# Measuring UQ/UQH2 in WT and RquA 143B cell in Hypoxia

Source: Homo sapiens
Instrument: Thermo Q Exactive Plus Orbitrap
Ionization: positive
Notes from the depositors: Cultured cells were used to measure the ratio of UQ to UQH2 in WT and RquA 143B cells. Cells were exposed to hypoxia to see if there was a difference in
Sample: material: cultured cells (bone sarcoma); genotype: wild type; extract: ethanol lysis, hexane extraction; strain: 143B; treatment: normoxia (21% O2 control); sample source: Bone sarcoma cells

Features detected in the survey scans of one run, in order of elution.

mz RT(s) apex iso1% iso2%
732.772 223 7.6e4 - -
876.557 223 4.3e4 - -
733.290 223 5.7e4 - -
886.527 223 4.7e4 - -
761.875 224 5.8e4 - -
850.552 224 4.3e4 - -
758.351 224 9.9e4 - -
741.556 224 5.8e4 - -
838.604 224 6.3e4 - -
703.482 224 1.0e5 - -
734.457 224 7.4e4 - -
759.455 224 6.8e4 - -
887.557 224 4.9e4 - -
706.432 225 9.0e4 - -
773.585 225 8.8e4 - -
751.546 225 7.4e4 - -
860.498 225 6.3e4 - -
765.548 225 5.4e4 - -
775.603 225 5.0e4 - -
750.548 225 9.2e4 - -
904.590 225 4.2e4 - -
822.628 225 6.7e4 - -
761.214 225 4.4e4 - -
773.573 225 1.0e5 - -
631.558 225 4.2e4 - -
723.554 225 6.2e4 - -
840.567 225 4.1e4 - -
683.565 225 1.8e5 29 -
741.549 225 6.4e4 - -
738.537 226 5.0e4 - -
838.618 226 6.8e4 - -
798.596 226 1.1e5 - -
647.456 226 4.3e4 - -
858.602 226 5.4e4 - -
733.351 226 5.3e4 - -
703.375 226 5.1e4 - -
848.554 226 4.5e4 - -
734.299 226 4.3e4 - -
733.290 227 5.1e4 - -
764.608 227 1.0e5 - -
